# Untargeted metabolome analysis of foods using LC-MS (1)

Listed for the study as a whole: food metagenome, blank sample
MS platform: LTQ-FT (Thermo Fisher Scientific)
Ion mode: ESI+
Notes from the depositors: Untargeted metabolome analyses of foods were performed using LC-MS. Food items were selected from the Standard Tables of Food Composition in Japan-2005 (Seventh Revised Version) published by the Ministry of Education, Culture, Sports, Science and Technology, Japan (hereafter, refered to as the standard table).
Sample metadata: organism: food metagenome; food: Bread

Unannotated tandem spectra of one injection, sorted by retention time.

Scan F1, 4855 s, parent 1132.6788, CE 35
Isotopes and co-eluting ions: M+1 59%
452.213 / 52
598.691 / 100
675.272 / 73
775.377 / 59
920.221 / 63
1089.842 / 32

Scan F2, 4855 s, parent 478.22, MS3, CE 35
245.339 / 1
306.249 / 2
337.387 / 57
361.282 / 1
416.725 / 4
417.353 / 4
460.353 / 100

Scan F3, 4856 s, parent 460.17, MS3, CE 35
155.004 / 78
212.132 / 21
220.513 / 55
263.013 / 50
284.405 / 17
289.468 / 10
306.426 / 100
411.202 / 21
417.296 / 50

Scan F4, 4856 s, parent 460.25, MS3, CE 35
155.037 / 8
174.781 / 6
177.157 / 6
245.040 / 48
259.482 / 6
263.249 / 95
277.439 / 8
293.225 / 6
306.451 / 32
321.014 / 6
333.019 / 9
335.397 / 4
349.007 / 11
362.289 / 7
415.228 / 7
417.141 / 100
442.588 / 13
443.664 / 15

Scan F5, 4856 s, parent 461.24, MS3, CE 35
155.017 / 15
245.413 / 13
246.304 / 22
260.392 / 6
263.289 / 100
264.331 / 95
289.173 / 15
306.466 / 33
307.456 / 71
324.112 / 7
333.987 / 8
336.166 / 11
338.204 / 11
363.631 / 10
375.164 / 9
417.270 / 39
418.237 / 70
443.446 / 27

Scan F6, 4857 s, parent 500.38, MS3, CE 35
163.035 / 3
181.094 / 2
305.272 / 1
441.291 / 100
442.236 / 8

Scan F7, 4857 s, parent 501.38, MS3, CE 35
162.098 / 2
164.004 / 2
181.050 / 4
210.626 / 1
261.210 / 2
262.146 / 1
288.265 / 2
441.215 / 21
442.296 / 100

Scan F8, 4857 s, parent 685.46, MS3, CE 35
264.410 / 2
502.557 / 56
610.747 / 6
626.556 / 100

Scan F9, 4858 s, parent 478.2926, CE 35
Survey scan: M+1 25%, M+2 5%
263.211 / 2
337.334 / 30
338.348 / 57
417.196 / 1
418.164 / 6
460.438 / 52
461.326 / 100

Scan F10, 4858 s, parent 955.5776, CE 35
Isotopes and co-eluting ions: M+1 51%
337.345 / 12
460.286 / 15
478.222 / 100

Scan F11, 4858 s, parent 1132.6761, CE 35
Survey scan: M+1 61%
494.405 / 40
497.351 / 20
574.798 / 12
601.618 / 14
666.810 / 36
775.599 / 19
1108.852 / 100

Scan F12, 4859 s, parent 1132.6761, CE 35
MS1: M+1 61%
396.110 / 100
625.944 / 27
843.861 / 84
1049.574 / 45
1065.632 / 37

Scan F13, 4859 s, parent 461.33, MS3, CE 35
154.979 / 16
156.018 / 8
204.310 / 6
245.350 / 5
246.391 / 20
253.747 / 7
260.389 / 5
263.375 / 41
264.338 / 100
278.339 / 12
289.450 / 7
306.735 / 6
307.386 / 42
338.326 / 13
375.238 / 11
416.947 / 7
418.088 / 83
443.211 / 5

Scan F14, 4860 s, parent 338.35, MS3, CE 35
106.942 / 24
122.820 / 32
132.937 / 36
144.974 / 36
148.767 / 27
149.748 / 26
152.176 / 35
162.155 / 25
176.271 / 59
180.220 / 21
196.136 / 21
204.419 / 35
245.393 / 25
263.147 / 25
264.377 / 100
278.388 / 53
302.752 / 22
320.467 / 67

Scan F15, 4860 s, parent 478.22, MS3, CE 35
337.375 / 61
417.186 / 8
435.369 / 2
460.236 / 100

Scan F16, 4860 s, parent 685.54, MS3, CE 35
239.845 / 2
264.276 / 4
281.241 / 7
298.053 / 12
502.691 / 38
516.669 / 7
625.194 / 3
626.517 / 100

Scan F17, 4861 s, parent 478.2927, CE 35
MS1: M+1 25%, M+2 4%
245.278 / 2
246.235 / 1
263.166 / 3
264.264 / 2
307.356 / 1
337.280 / 62
338.415 / 47
417.128 / 6
418.244 / 4
460.244 / 100
461.212 / 85

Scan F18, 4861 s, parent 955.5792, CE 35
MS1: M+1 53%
337.209 / 8
460.228 / 12
478.192 / 100
893.643 / 2

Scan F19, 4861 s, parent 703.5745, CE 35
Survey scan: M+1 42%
524.473 / 1
585.634 / 2
599.493 / 1
602.004 / 1
626.604 / 7
685.535 / 100
686.559 / 15

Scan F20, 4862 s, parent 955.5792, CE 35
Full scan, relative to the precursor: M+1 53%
337.083 / 5
338.267 / 5
460.067 / 8
460.669 / 4
478.210 / 74
479.206 / 100
501.360 / 1
526.293 / 2
545.206 / 2
678.808 / 1
822.401 / 3
903.870 / 2
928.941 / 2
931.883 / 3

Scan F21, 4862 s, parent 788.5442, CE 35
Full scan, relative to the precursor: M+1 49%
602.516 / 2
603.518 / 100
690.641 / 1
771.280 / 1

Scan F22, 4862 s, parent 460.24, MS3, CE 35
134.857 / 3
155.048 / 13
165.193 / 4
166.990 / 7
175.230 / 3
197.867 / 4
245.301 / 44
263.226 / 100
271.230 / 9
275.176 / 4
306.392 / 52
332.935 / 3
348.053 / 6
362.386 / 3
390.501 / 4
417.091 / 64
430.942 / 4
442.296 / 13

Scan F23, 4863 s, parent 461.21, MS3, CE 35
140.176 / 11
155.187 / 32
156.017 / 11
177.921 / 8
245.203 / 10
246.339 / 31
259.082 / 7
263.220 / 38
264.131 / 100
290.427 / 9
306.403 / 36
307.307 / 25
338.436 / 5
348.355 / 7
363.342 / 9
417.145 / 33
418.202 / 50
443.120 / 10

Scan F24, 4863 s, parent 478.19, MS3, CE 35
263.186 / 3
337.338 / 22
389.999 / 4
460.218 / 100

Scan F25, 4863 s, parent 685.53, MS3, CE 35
248.690 / 3
280.365 / 7
422.130 / 3
502.549 / 39
503.197 / 2
626.465 / 100

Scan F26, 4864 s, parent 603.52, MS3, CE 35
171.187 / 11
177.076 / 35
247.056 / 13
249.171 / 13
263.341 / 59
265.257 / 58
266.954 / 11
303.381 / 15
319.463 / 100
321.454 / 17
325.540 / 12
339.507 / 29
341.188 / 15
389.429 / 16
417.325 / 12
491.181 / 10
529.469 / 34
547.384 / 18

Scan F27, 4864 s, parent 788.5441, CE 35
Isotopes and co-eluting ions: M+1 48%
603.008 / 4
603.619 / 100
771.453 / 1

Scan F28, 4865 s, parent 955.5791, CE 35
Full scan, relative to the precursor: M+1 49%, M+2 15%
306.367 / 2
417.452 / 2
418.220 / 2
460.319 / 16
461.470 / 4
474.128 / 2
478.258 / 100
479.307 / 56
535.163 / 3
614.797 / 2
728.232 / 2
743.251 / 1
794.212 / 2
822.822 / 3
927.871 / 4
937.266 / 4

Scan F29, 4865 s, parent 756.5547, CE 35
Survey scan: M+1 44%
339.072 / 26
391.353 / 28
455.204 / 22
478.424 / 27
496.412 / 47
500.603 / 47
502.184 / 14
538.285 / 32
594.398 / 39
614.452 / 86
615.363 / 21
664.120 / 25
695.310 / 44
697.109 / 28
713.798 / 17
718.007 / 16
720.395 / 10
738.702 / 100

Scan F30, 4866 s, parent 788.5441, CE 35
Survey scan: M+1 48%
603.528 / 64
604.631 / 100
690.376 / 2
691.723 / 3
771.514 / 2
772.316 / 1

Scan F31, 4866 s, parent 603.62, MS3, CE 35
173.150 / 17
175.341 / 13
179.407 / 5
198.698 / 15
235.326 / 18
245.260 / 6
246.951 / 39
251.055 / 11
263.248 / 93
265.100 / 100
301.217 / 7
303.469 / 18
319.486 / 11
325.395 / 17
341.389 / 5
395.415 / 22

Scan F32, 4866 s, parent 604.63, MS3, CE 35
178.226 / 10
203.237 / 12
206.171 / 64
237.841 / 24
247.505 / 34
250.317 / 26
254.973 / 13
265.160 / 71
266.731 / 100
268.212 / 12
319.354 / 40
320.341 / 46
340.413 / 24
341.343 / 47
342.403 / 43
512.489 / 31
530.809 / 44

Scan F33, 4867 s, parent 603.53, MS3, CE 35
175.210 / 36
201.402 / 36
245.258 / 42
269.627 / 100
273.219 / 28
466.244 / 28
534.913 / 45

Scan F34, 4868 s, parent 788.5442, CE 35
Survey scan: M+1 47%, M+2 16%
603.549 / 100

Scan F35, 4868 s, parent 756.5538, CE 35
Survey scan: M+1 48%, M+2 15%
418.205 / 100
419.724 / 31
422.269 / 24
475.295 / 51
476.247 / 32
492.455 / 33
496.467 / 94
499.849 / 35
518.298 / 44
519.524 / 23
556.341 / 38
615.279 / 43
641.097 / 69
670.992 / 24
693.318 / 49
695.585 / 85
720.640 / 92
738.575 / 87

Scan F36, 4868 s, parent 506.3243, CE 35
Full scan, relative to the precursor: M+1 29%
184.035 / 13
488.412 / 100

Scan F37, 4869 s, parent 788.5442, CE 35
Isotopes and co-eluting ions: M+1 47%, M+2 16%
603.545 / 91
604.536 / 100
627.421 / 1
690.512 / 3
691.663 / 3
744.280 / 2
745.519 / 1
772.318 / 2

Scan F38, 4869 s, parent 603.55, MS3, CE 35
175.106 / 22
176.804 / 8
178.742 / 9
193.126 / 12
194.993 / 5
205.107 / 3
223.381 / 7
241.120 / 5
247.187 / 17
249.461 / 6
263.501 / 4
265.341 / 100
267.163 / 18
283.229 / 7
319.231 / 47
341.691 / 5
511.415 / 8
529.775 / 89

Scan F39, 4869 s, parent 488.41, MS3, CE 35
181.036 / 1
231.300 / 2
293.422 / 1
429.392 / 100

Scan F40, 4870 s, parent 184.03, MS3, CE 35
60.002 / 17
86.006 / 100
124.965 / 57
166.112 / 10

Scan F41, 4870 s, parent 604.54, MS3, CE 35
203.279 / 37
233.079 / 30
247.477 / 46
249.471 / 17
263.235 / 39
265.434 / 18
266.488 / 88
267.206 / 37
288.835 / 17
319.195 / 100
320.400 / 12
389.646 / 17
395.471 / 26
511.345 / 33
529.455 / 24
530.837 / 92
548.709 / 57
590.582 / 20

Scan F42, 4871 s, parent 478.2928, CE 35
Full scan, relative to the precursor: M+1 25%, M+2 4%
263.195 / 2
306.357 / 1
337.305 / 50
417.290 / 3
460.277 / 100

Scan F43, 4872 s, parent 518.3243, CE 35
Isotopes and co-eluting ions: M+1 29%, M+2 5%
184.040 / 18
500.362 / 100

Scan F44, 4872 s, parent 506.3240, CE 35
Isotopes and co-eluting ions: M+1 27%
184.048 / 18
488.430 / 100

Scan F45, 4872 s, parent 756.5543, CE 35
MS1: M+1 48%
473.277 / 31
496.296 / 85
500.502 / 100
513.188 / 26
520.477 / 24
603.232 / 66
613.652 / 27
614.705 / 34
639.481 / 7
710.863 / 14
713.825 / 31
718.330 / 25
719.870 / 10
724.382 / 26
737.236 / 34
738.817 / 41
747.580 / 32

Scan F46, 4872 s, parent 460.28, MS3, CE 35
154.979 / 11
169.868 / 2
189.094 / 5
245.186 / 8
252.873 / 2
259.251 / 2
263.206 / 100
277.290 / 3
279.127 / 4
289.260 / 2
306.420 / 22
307.022 / 2
321.164 / 3
359.118 / 2
361.228 / 2
417.191 / 43
442.289 / 11
443.416 / 14

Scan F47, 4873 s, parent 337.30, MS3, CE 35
109.155 / 24
119.123 / 26
121.081 / 28
122.832 / 31
132.924 / 57
136.909 / 30
146.873 / 37
149.065 / 61
163.238 / 28
165.137 / 32
175.167 / 24
177.118 / 32
189.163 / 23
220.976 / 24
245.363 / 100
261.166 / 22
263.355 / 54
319.475 / 25

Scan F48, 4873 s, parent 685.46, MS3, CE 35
238.477 / 13
250.394 / 12
264.464 / 4
481.283 / 6
502.619 / 33
550.639 / 8
626.450 / 100

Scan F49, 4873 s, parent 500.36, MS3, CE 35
155.162 / 1
166.233 / 1
181.003 / 1
203.518 / 2
305.228 / 2
441.300 / 100

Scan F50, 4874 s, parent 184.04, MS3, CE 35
60.038 / 18
85.849 / 100
125.106 / 26
166.108 / 14

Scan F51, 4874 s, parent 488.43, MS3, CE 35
163.041 / 2
181.020 / 3
249.279 / 2
304.807 / 1
429.241 / 100

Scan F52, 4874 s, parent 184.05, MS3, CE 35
60.049 / 37
71.078 / 9
85.888 / 100
124.926 / 57
166.164 / 20

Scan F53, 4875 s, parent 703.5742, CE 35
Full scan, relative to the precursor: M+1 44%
364.442 / 7
365.244 / 6
502.612 / 3
537.699 / 3
541.336 / 47
542.522 / 22
626.918 / 8
685.628 / 100

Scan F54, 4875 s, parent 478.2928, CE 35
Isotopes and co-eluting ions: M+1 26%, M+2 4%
245.298 / 1
263.206 / 3
337.307 / 54
417.077 / 5
460.247 / 100

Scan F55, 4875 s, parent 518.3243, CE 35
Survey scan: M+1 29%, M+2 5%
184.078 / 15
500.376 / 100

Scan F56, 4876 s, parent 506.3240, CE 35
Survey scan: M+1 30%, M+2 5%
183.961 / 17
488.374 / 100

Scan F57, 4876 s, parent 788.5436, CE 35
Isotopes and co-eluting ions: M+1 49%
522.975 / 1
603.491 / 42
604.559 / 100
639.780 / 1
690.420 / 2
691.514 / 2
749.440 / 1
771.579 / 2

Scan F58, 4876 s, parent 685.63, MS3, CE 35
502.534 / 100
507.637 / 15
626.465 / 89

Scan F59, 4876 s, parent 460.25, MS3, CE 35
149.164 / 3
153.130 / 4
154.894 / 14
165.005 / 3
184.219 / 4
227.117 / 4
245.229 / 38
251.333 / 2
259.005 / 3
263.281 / 100
264.683 / 2
306.471 / 36
335.281 / 2
337.268 / 12
362.361 / 3
399.229 / 9
417.193 / 88
442.366 / 16

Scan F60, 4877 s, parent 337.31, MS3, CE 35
106.910 / 13
111.105 / 19
121.021 / 32
123.013 / 13
135.287 / 15
147.071 / 52
163.175 / 37
170.962 / 21
175.218 / 46
177.287 / 14
199.255 / 23
243.176 / 15
245.019 / 77
263.244 / 39
273.337 / 13
288.279 / 14
301.452 / 22
319.368 / 100

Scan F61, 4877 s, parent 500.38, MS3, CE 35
162.950 / 3
181.000 / 1
261.279 / 2
305.339 / 2
405.138 / 1
441.296 / 100

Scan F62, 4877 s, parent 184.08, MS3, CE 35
60.003 / 6
86.044 / 100
124.743 / 91

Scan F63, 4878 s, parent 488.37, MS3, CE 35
163.065 / 2
180.961 / 1
249.214 / 1
429.267 / 100

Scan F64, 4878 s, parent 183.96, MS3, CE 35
85.951 / 100
104.197 / 6
124.916 / 27
166.048 / 10

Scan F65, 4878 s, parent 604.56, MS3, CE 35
175.614 / 11
189.072 / 13
247.506 / 17
251.359 / 24
256.259 / 11
263.018 / 14
264.338 / 23
265.157 / 51
266.443 / 27
267.438 / 32
301.410 / 20
319.978 / 100
342.719 / 23
438.912 / 41
513.123 / 17
529.434 / 13
530.572 / 29
586.584 / 12

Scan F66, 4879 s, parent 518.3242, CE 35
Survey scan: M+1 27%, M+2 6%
184.062 / 17
423.247 / 2
469.076 / 2
500.383 / 100

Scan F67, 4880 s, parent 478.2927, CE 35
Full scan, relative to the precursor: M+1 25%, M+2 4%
245.290 / 1
263.146 / 4
306.336 / 1
337.301 / 55
417.193 / 5
460.205 / 100

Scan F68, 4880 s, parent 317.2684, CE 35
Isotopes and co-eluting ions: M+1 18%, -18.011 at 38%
128.925 / 3
173.141 / 3
177.018 / 7
188.982 / 2
232.896 / 3
240.729 / 4
242.185 / 4
246.946 / 5
257.013 / 3
259.205 / 5
268.279 / 27
276.026 / 5
281.345 / 68
285.890 / 2
299.081 / 100
300.222 / 10
308.929 / 13
315.066 / 3

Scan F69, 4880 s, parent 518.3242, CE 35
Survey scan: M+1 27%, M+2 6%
184.052 / 23
185.145 / 2
469.483 / 2
500.399 / 80
501.396 / 100

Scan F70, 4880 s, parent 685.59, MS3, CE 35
264.196 / 8
418.507 / 25
451.166 / 4
492.976 / 14
502.434 / 38
516.379 / 10
626.411 / 100

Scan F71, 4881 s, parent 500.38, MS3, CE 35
181.018 / 2
187.189 / 1
243.128 / 2
299.377 / 2
305.513 / 1
405.363 / 1
441.329 / 100

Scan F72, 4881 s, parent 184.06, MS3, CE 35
59.862 / 7
71.001 / 9
86.005 / 100
124.924 / 34
166.111 / 16

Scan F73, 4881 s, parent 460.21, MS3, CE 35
154.994 / 17
167.215 / 4
173.261 / 4
179.662 / 5
203.113 / 7
207.277 / 7
209.881 / 4
245.391 / 27
263.224 / 100
277.176 / 3
289.238 / 6
293.139 / 3
306.406 / 39
334.811 / 3
337.432 / 6
362.536 / 3
417.046 / 91
442.099 / 5

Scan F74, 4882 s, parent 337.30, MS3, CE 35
111.102 / 17
119.104 / 15
121.075 / 39
122.886 / 33
133.069 / 19
135.066 / 28
137.036 / 17
152.906 / 17
162.938 / 24
175.391 / 28
177.213 / 31
185.271 / 15
217.254 / 22
221.035 / 17
245.428 / 33
263.220 / 100
273.365 / 24
319.334 / 54
